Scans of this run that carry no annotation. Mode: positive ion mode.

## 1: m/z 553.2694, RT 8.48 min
551.3586	100
364.7675	34
551.0942	32
550.3425	32
194.1171	30
467.1602	30
551.4118	30
313.2151	28
419.1797	28
465.2957	27
550.6412	27
127.0790	26
544.7324	26
403.1896	26

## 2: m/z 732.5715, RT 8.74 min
591.5328	100
592.5383	54
593.5499	16
313.2749	13
184.0732	10
345.3120	8
494.3203	8
700.9766	7
135.0136	7
260.0339	7
297.2781	7
577.1158	7
597.2925	7
408.9548	7

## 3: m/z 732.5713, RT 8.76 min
591.5341	100
592.5346	30
593.5435	12
184.0751	9
322.3112	7
282.2765	5
589.5127	5
729.3970	4
494.3270	4
522.4297	4
135.1196	4
437.1848	4
633.2572	4
270.9720	4

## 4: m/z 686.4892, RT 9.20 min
683.4336	100
684.4361	95
523.4698	80
547.4705	77
524.4750	60
120.9640	50
548.4814	47
386.8705	38
227.1790	35
683.1710	33
505.3408	32
164.0076	31
331.2203	31
355.1871	31

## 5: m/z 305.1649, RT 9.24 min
158.9640	100
283.1690	80
303.1023	73
225.0580	71
243.1279	62
260.1243	58
180.1062	55
303.1386	39

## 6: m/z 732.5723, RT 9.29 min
591.5340	100
592.5367	30
184.0722	18
730.5438	12
593.5370	7
239.2329	7
729.4745	5
729.0048	5
282.2827	4
226.9485	4
355.2861	3
322.3102	3
441.2414	3
167.8600	3

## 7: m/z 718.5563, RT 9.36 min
577.5149	100
578.5235	23
579.5207	19
575.4972	18
715.5028	14
716.5185	14
714.4978	12
550.4832	11
430.9206	11
122.9699	10
446.8741	10
166.1908	9
549.4991	9
374.7295	9

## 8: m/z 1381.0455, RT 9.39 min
549.4842	100
550.4879	58
690.4995	36
712.4858	16
551.4889	15
713.4864	11
691.5329	11
689.4926	8
373.3096	8
360.6785	7
518.5118	7
381.2862	7
483.0055	7
688.4742	7

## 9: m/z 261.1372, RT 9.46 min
217.1409	100
144.0822	93
161.1991	73
259.1170	73
105.0492	72
190.1758	72
253.1878	68
127.1439	67
176.0647	67
199.1359	67
184.0766	65
175.0618	57

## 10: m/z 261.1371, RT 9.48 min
125.0661	100
208.1359	85
50.9400	84
232.1296	81
259.1161	77
194.8689	64
149.0684	58
192.8964	55
133.0669	54
153.1356	54
177.8116	54
186.1910	52

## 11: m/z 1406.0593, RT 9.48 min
575.5032	100
549.4865	91
576.5030	56
712.4836	52
550.4910	43
716.5143	32
577.5079	25
713.4878	25
690.4976	20
551.4896	18
670.4406	13
714.4980	12
718.5455	12
761.4805	11

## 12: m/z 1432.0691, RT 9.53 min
575.5015	100
576.5085	56
577.5096	16
738.5031	14
716.5258	10
712.4880	8
549.4763	8
578.5172	7
740.5138	7
739.5117	6
164.0014	6
718.5356	6
713.4956	6
712.7740	5

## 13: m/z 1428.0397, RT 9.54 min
575.5022	100
716.5183	43
738.5060	38
576.5071	35
712.4904	29
739.4992	18
717.5222	17
713.4934	15
690.5027	15
549.4902	12
740.4933	11
760.4827	11
457.3392	10
738.3641	9

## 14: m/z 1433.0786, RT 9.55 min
575.5017	100
576.5048	56
716.5246	15
717.5300	13
577.5123	12
739.5081	10
712.4969	8
738.5070	7
574.3239	5
734.4609	5
578.5115	5
280.2663	5
549.4775	5
713.4966	4

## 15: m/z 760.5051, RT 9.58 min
478.2292	100
184.0734	99
413.2074	50
441.2324	49
435.1962	48
758.5674	42
226.0221	37
299.1984	35
327.2257	35
717.4448	31
758.6129	29
728.4750	27
757.5306	27
690.5325	25

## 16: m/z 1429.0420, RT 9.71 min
575.5015	100
576.5032	45
716.5231	20
738.5087	18
577.5174	14
712.4798	13
717.5290	10
280.2567	7
739.5026	6
549.4910	6
713.4814	6
734.4591	5
480.3076	5
481.3175	5

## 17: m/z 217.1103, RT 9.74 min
215.1230	100
215.0883	98
189.0501	41
116.0262	37
205.9774	35
166.1835	34
202.1207	31
137.1606	31
155.1168	30
190.1240	30
211.0743	30
164.9061	29
189.1377	29
208.1132	29

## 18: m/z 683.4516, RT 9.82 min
168.1387	100
383.1466	91
177.1123	90
237.2202	79
283.2663	79
164.0157	78
523.4805	78
663.4274	76
681.3931	76
347.2529	74
597.3182	74
640.4886	74
630.0079	71
133.9800	69

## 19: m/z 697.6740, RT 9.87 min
360.3225	100
361.3264	29
362.3263	12
236.2430	3
167.0744	3
321.7905	2
605.4696	2
431.1893	2
291.2098	2
495.0122	2
694.5328	2

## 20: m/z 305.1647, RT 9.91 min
303.2040	100
149.0197	88
303.1417	83
149.0440	78
302.1794	78
174.1532	71
145.1013	69
289.1389	69
217.8479	66
236.1694	66
271.1877	62

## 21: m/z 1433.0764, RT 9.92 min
575.5034	100
576.5034	41
716.5184	25
577.5181	11
578.5187	10
760.4739	10
323.7385	7
343.1153	7
705.6139	7
109.1049	7
669.4321	7
578.5884	7
451.1807	6
738.5014	6

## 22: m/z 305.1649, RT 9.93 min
303.1070	100
199.7739	93
93.0857	83
303.1450	74
285.2751	70
218.9332	65
289.1528	62
303.2980	61
303.1940	57
242.2751	52

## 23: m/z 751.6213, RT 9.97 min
413.2654	100
414.2698	25
709.3712	21
164.0085	17
591.5460	13
710.3925	12
301.1398	11
711.3796	10
748.8285	9
189.0187	8
296.7568	8
339.2970	7
134.9995	7
418.3630	7

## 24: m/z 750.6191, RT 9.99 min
413.2630	100
414.2662	45
709.3701	20
301.1389	18
360.3214	16
711.3679	11
171.0062	10
318.2062	9
591.5484	9
681.3608	9
120.9657	9
348.9704	9
164.0024	9
683.4346	9

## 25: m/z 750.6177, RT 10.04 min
413.2643	100
414.2726	26
415.2622	12
710.3844	12
577.5139	9
473.2691	8
167.1027	8
591.5338	8
307.0656	8
236.9255	7
184.0720	7
621.4261	7
311.3058	7
309.2240	7

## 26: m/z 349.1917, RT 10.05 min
218.1786	100
347.1649	72
301.8240	70
347.2511	69
184.9445	62
160.1311	55
176.9400	55
202.0783	55
314.2761	55
251.9488	53
318.2639	53
136.8787	51
332.1849	51
183.1711	50

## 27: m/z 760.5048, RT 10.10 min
184.0708	100
185.9921	56
478.2358	44
327.2267	31
479.2338	29
185.0713	28
758.0079	27
158.9639	26
167.9775	25
758.5328	25
425.2583	24
757.4807	24
89.0585	22
617.5527	21

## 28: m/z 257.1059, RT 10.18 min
189.0881	100
53.0083	53
175.0705	43
211.9246	35
214.9126	35
245.1511	33
255.1958	33

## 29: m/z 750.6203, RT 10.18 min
413.2646	100
414.2676	23
711.3759	21
709.3694	15
415.2698	13
301.1387	12
710.3969	11
748.4097	10
683.4329	9
454.2968	8
710.3624	8
412.9395	8
612.8997	7
53.9789	6

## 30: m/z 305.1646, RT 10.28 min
303.1307	100
302.0138	57
279.9003	54
194.7912	52
177.0377	49
281.1466	48
262.9457	45
178.8664	43
303.2148	43

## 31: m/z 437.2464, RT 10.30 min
149.0215	100
371.4174	66
304.9638	63
252.8750	62
292.0700	62
130.0434	59
310.0998	59
354.2166	58
156.1394	52
386.3777	52
226.9542	51
320.8638	51
371.1644	51
435.3513	48

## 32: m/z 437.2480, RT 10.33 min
371.1685	100
349.1834	81
351.1902	78
370.9117	73
410.3852	67
394.3461	62
300.9952	59
351.6602	59
262.8042	56
399.3839	56
435.3588	43

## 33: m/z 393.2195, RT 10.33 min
162.0190	100
149.1321	94
243.9196	94
273.9835	93
391.4828	93
194.9971	84
213.9516	82
265.2484	82
332.9871	82
391.2007	82
150.0298	71
390.3637	60

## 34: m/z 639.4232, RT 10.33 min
569.3178	100
311.3029	74
637.2178	73
616.7147	66
226.9694	65
283.2626	65
271.1426	62
541.8069	61
255.2155	60
245.1330	58
272.1494	58
310.3103	58
373.1567	58
265.2548	57

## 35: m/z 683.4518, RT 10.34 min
681.4617	100
681.3922	81
164.0055	76
482.2680	74
613.1967	69
459.4651	68
618.3660	68
666.3336	68
135.0040	65
238.2724	65
133.0879	64
270.9756	64
400.9122	64
322.9595	62

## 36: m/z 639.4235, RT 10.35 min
283.2616	100
569.3094	56
315.1584	48
637.3843	48
226.9514	44
483.2073	42
304.1473	41
637.9070	41
570.3148	37
272.2016	35
262.9233	34
158.9613	33
437.8798	33
446.1958	33

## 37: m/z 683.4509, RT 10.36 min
613.3441	100
198.9902	84
191.0798	82
557.2911	76
325.1583	75
680.2876	72
163.1553	70
255.9368	68
464.9397	68
618.2960	68
680.1578	68
244.9770	66
467.1862	66
585.2368	66

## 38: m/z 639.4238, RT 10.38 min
283.2670	100
311.2931	48
636.3683	46
319.2084	44
636.9373	42
393.2162	41
300.9637	38
551.3277	37
225.1502	36
255.2278	35
375.2846	35
228.9487	33
273.1575	33
386.3539	33

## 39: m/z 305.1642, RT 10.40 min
303.1042	100
109.0574	78
270.0034	65
170.0867	55
302.1351	53
303.1369	53
261.1423	51
162.0517	50
247.1274	50
50.0409	48
138.1199	48
230.0097	44

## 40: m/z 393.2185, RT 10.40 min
256.2397	100
349.9568	100
149.0234	98
217.0386	91
195.1247	87
273.9771	87
391.2265	79
250.8508	72
289.2849	72
219.1247	70
333.2917	66
337.1385	66
238.9601	58

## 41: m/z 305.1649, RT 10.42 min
303.1030	100
175.8643	55
303.2496	43
247.0710	41
247.8566	40
122.0826	34
166.2064	33
203.9122	33
175.0289	32
256.2683	30

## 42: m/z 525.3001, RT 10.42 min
522.5936	100
523.6019	75
186.9875	58
392.8495	50
195.0830	47
464.5150	45
490.7987	44
522.3477	43
241.2110	40
258.1478	40
523.7811	40
397.2231	39
523.4169	39
523.2896	38

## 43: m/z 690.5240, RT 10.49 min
549.4874	100
550.4919	56
551.4949	17
552.4995	7
280.2617	7
313.2812	6
135.1151	4
226.9501	4
239.2350	3
314.2758	3
547.4632	3
123.1167	3
454.2968	3
686.4321	2

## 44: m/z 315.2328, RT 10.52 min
313.2181	100
183.1388	28
240.2728	28
175.0633	28
142.9218	26
299.0101	26
313.2789	25

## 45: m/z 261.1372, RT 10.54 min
259.0778	100
151.0451	79
249.1456	72
226.1454	65
204.2589	64
259.1234	61
175.0596	60
133.8830	58
111.0380	56
211.9711	56
242.8390	51
245.2728	51

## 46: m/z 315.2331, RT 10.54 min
175.0615	100
313.2097	84
313.6782	72
188.8831	67
187.0527	65
187.0881	65
213.0704	61
313.1587	61
271.2044	59
198.1153	48

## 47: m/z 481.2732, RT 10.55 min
441.2976	100
133.0853	51
340.2140	40
411.2354	36
442.3045	35
202.9331	31
285.2717	30
126.0292	29
479.2573	28
155.1439	27
179.1007	27
409.3613	27
226.2472	26
275.1242	25

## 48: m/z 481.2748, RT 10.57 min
441.2996	100
355.1487	71
442.3032	68
209.0436	64
259.2994	63
479.2584	63
173.0757	61
359.4285	61
357.1125	58
226.9492	57
270.9747	57
395.1314	56
464.6728	56
166.0907	54

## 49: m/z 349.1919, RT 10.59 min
347.1689	100
331.2567	54
347.2593	54
129.9842	48
313.1620	45
347.1319	44
142.1199	41
160.1345	40
308.9511	40
345.4190	36

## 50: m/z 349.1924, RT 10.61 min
347.2001	100
347.1627	81
150.0709	64
334.8005	62
218.1742	52
347.1211	49
142.1211	46
189.0471	45
344.9571	45
224.0975	44

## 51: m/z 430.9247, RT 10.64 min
226.9502	100
429.3155	33
158.9632	31
429.2835	13
429.2198	12
415.2515	9
387.3320	7
49.0116	7
311.2969	7
365.1094	7
255.1546	7
261.1227	7
275.1637	7
325.1257	7

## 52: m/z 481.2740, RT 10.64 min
441.3018	100
442.2954	54
479.2479	33
291.2337	23
179.1086	23
443.2960	23
289.6909	22
226.9479	21
280.9131	21
339.2091	21
347.8863	21
216.8450	20
382.1726	20
227.2388	19

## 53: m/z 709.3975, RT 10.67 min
549.4868	100
164.0103	60
707.4493	44
226.9532	42
571.4696	42
707.4824	40
551.3437	36
120.9654	35
583.8704	35
440.9493	31
140.0957	30
540.2697	29
706.1436	29
193.2089	29

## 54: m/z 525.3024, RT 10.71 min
523.6017	100
522.5997	82
523.3255	74
522.0109	68
267.0525	66
123.0385	65
257.0587	63
385.9744	63
180.1246	60
284.2610	60
283.2626	56
316.9940	56
320.1866	56
455.4555	56

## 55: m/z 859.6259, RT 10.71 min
441.2957	100
442.2986	29
226.9520	16
158.9637	16
455.3111	12
856.8269	11
857.5727	11
450.2857	11
788.5294	10
587.8384	10
294.9329	9
156.8237	9
404.9331	9
430.9187	9

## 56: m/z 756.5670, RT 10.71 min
754.5427	100
184.0715	75
712.3885	69
711.3809	62
167.9771	56
478.2245	53
506.2632	48
146.9924	43
164.0065	36
185.9918	35
591.5424	33
226.9498	32
239.2393	32
551.5004	32

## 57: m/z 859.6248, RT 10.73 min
441.2969	100
442.3001	35
315.1521	8
439.2758	6
857.5704	6
226.9495	6
760.5040	5
749.4262	5
566.8900	5
857.4724	4
855.5769	4
136.0117	4
438.9710	4
360.7430	4

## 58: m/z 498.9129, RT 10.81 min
226.9515	100
496.2907	18
362.9281	17
428.2204	14
430.9091	13
455.3181	11
228.1908	10
496.3862	10
456.3167	10
233.1495	9
450.3241	9
455.3880	9
90.9765	9
457.3219	9

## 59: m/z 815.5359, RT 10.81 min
226.9516	100
270.9773	100
812.4619	94
430.9155	93
811.4718	81
200.9606	65
372.2191	64
288.9906	63
575.5184	63
197.0835	58
677.2035	57
813.8747	56
484.3058	55
811.5640	53

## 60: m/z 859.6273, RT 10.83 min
441.2965	100
442.3008	29
443.3044	6
315.1564	4
226.9510	3

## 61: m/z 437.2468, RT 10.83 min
435.3432	100
435.2117	64
289.0549	49
172.1167	48
375.4312	47
147.9992	46
365.9885	43
252.8685	42
135.0945	37
252.0561	36
226.9512	34
298.9651	34
394.9029	33

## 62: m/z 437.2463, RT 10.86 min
435.3399	100
315.1547	60
402.2711	38
315.0169	36
222.0708	36
87.9355	35
393.1017	35
429.8975	32
180.8035	31
435.2065	30
222.9998	29
350.6902	29
391.2774	29
435.2397	29

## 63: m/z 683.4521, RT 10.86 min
135.0065	100
613.3401	90
547.4830	88
681.4189	81
396.9256	77
681.4785	77
120.9749	69
582.4001	68
665.4681	68
189.0964	66
601.2866	62
663.4425	62
388.1901	61
166.1346	60

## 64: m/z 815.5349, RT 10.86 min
226.9508	100
813.4676	90
200.9539	86
811.4668	86
197.0811	59
261.1324	57
430.9344	57
266.0359	51
392.3250	51
158.9613	50
335.2568	50
541.3568	50
615.8393	50
806.2575	50

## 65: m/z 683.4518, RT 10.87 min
681.3966	100
618.5006	86
265.9620	84
312.9332	80
372.3568	80
547.4803	80
663.4513	78
670.9199	74
341.0584	72
615.4489	72
680.4687	70
532.3716	69
260.1622	67
287.1498	67

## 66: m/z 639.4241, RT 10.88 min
569.3128	100
283.2613	58
570.3067	49
637.3820	40
185.0091	34
200.1001	34
300.0046	33
367.8822	32
474.0137	32
637.4792	32
111.0422	32
222.1478	32
438.7832	32
247.2240	31

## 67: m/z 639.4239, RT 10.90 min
569.3172	100
637.3310	71
311.3008	53
255.2325	52
511.2343	50
283.2629	46
243.1925	45
487.1862	45
637.8210	44
571.2892	42
226.9479	41
284.2744	40
301.7164	39
155.0645	38

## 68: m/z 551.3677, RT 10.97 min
549.4104	100
481.2647	78
549.4763	52
356.7302	45
548.4514	43
548.3719	40
63.9547	39
467.2511	39
425.7088	38
298.3568	38
328.2045	36
239.1946	35
503.3081	35
137.1070	35

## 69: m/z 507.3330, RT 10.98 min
507.3261	100
441.2982	48
505.5141	32
504.5168	24
437.2353	21
442.3422	16
505.3315	14
505.4145	13
265.9661	10
278.2156	10
290.2945	10
462.2712	10
264.1703	9
381.1899	9

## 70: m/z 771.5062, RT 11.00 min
226.9505	100
362.9220	62
498.8968	53
430.9130	41
158.9645	34
566.8920	30
769.5850	29
195.0052	26
768.5410	21
365.0638	20
447.3477	20
769.5016	19
706.4288	18
604.7260	18

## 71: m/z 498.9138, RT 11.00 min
226.9507	100
362.9259	19
456.3186	11
485.3524	10
158.9656	9
175.0128	9
294.9432	8
184.8842	8
489.0061	7
463.2805	6
497.2433	6
228.9512	6
165.0157	6
226.2202	6

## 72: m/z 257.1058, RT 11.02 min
98.9731	100
187.0572	95
255.1258	95
187.2024	89
107.9175	82
138.1712	76
70.9847	75
207.0351	73
255.1897	73
123.9916	69
206.0001	67
186.0527	64

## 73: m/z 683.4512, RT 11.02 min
164.0089	100
681.4245	97
226.9494	55
138.9113	54
413.1987	53
613.3274	52
270.9719	51
265.1086	50
305.1477	47
188.0691	45
640.1852	42
267.1274	42
419.2223	42
274.1350	41

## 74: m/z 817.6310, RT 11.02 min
815.5118	100
226.9502	21
816.0528	16
479.2614	11
325.2155	11
265.9677	10
782.8879	10
401.2781	10
515.2823	10
815.0472	9
469.9294	9
243.9596	9
328.2365	9
415.2152	9

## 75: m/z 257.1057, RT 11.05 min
186.8927	100
255.1554	89
82.8833	87
240.1467	83
175.0615	80
161.9812	78
107.8682	72

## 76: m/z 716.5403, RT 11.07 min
575.5021	100
576.5071	41
577.5158	40
95.0857	13
714.5109	12
280.2661	11
164.0073	11
121.0999	10
226.9523	10
578.5247	8
135.1160	8
265.2518	7
712.4808	7
266.2733	7

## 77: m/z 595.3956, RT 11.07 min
525.2861	100
310.3059	23
226.9593	23
564.3500	23
186.1263	22
331.1733	22
366.7963	22
511.2940	21
507.7909	21
430.9220	20
577.3657	19
495.2969	19
375.9369	18
454.1157	18

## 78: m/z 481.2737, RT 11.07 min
441.2930	100
442.2989	80
478.2982	35
479.2540	28
89.0643	26
436.3412	26
149.0213	25
156.0749	24
411.3249	24
376.2031	23
312.9410	22
351.8244	22
391.7624	21
478.1696	21

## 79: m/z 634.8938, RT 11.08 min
362.9267	100
430.9138	100
226.9519	71
158.9626	60
498.8850	45
631.4369	40
617.4207	40
569.3149	37
499.1701	33
227.2093	32
127.0792	29
471.2510	27
248.2205	27
337.1389	26

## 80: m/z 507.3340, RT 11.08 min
507.3277	100
504.5137	71
505.5148	36
437.2327	34
421.2224	17
466.7310	14
441.2964	13
399.0142	12
441.2551	12
233.1559	12
463.2747	11
155.0649	11
363.1397	11
504.3505	11

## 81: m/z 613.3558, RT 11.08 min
135.0000	100
148.0720	74
369.2353	74
611.3457	72
327.2249	68
611.4891	67
375.2004	64
406.9501	64
565.6080	64
409.1287	63
442.2922	63
590.4088	63
610.5785	63
226.9514	60

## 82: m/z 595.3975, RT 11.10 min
525.2903	100
592.4120	46
593.4412	43
474.8075	40
526.2925	40
454.7217	34
551.4822	32
593.2812	32
310.3100	31
530.4644	30
355.0709	30
362.9384	30
430.9091	29
371.0992	28

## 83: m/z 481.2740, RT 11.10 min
441.2997	100
442.3094	51
478.2877	29
217.0989	28
271.1326	28
232.1360	27
213.1925	26
353.1539	26
383.0371	25
227.2001	24
479.4084	24
411.8937	23
188.1074	23
134.9974	22

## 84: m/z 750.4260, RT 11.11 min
709.3815	100
711.3813	46
710.3829	42
712.3826	17
713.3782	5
693.3490	3
694.3424	3
695.3467	3
712.4516	3

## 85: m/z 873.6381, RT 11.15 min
455.3118	100
441.2961	40
430.9128	28
456.3214	28
226.9511	27
566.8889	23
442.3057	19
832.2845	18
736.8553	13
265.9640	11
830.2851	10
261.2263	10
362.9220	10
432.8282	10

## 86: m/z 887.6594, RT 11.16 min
455.3127	100
456.3139	29
226.9496	26
294.9294	15
457.3209	11
242.9201	10
362.9315	10
455.3884	10
329.1677	10
201.0953	9
362.7113	9
231.1580	9
524.3375	9
435.7055	8

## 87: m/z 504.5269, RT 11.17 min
501.3759	100
437.2329	70
388.8505	68
199.1251	67
353.2439	59
502.4222	56
359.1770	52
460.2843	52
439.1802	49
468.6586	48
181.1598	47
307.1743	47
380.9259	47
433.7392	47

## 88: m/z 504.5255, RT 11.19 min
438.2302	100
501.3351	81
501.2705	80
420.8951	59
231.2126	58
300.9745	58
309.9880	57
156.0774	55
501.3815	53
445.3941	52
486.3665	52
207.9010	51
469.2921	49
361.2730	48

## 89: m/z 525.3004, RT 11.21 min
455.3116	100
522.6034	43
523.5964	34
456.3157	30
394.7809	25
108.0831	21
149.0226	21
170.0974	20
355.3376	20
184.9799	20
465.2580	20
523.3099	20
388.8302	19
390.9910	19

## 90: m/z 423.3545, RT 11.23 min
226.9467	100
300.0776	62
130.0934	59
326.9406	57
252.1542	56
382.4107	50
170.9989	49
218.9201	49
363.3672	49
308.8154	46
259.0760	45
376.3149	45
349.8864	43
420.7561	43

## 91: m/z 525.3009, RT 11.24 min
455.3124	100
522.5957	67
523.5942	52
395.1920	29
523.7908	22
111.0403	21
458.9449	21
108.0789	21
495.3012	20
522.2983	20
464.0783	20
523.3093	19
203.0610	19
315.2859	19

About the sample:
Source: Pseudomonas
Acquired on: maXis
Preparation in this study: Bacterial cultures extracted with ethyl acetate or methanol; LC-MS on a maXis qTOF.
Extract: ethyl acetate
Title: Pseudomonas Isolates HumanLung CF
Repository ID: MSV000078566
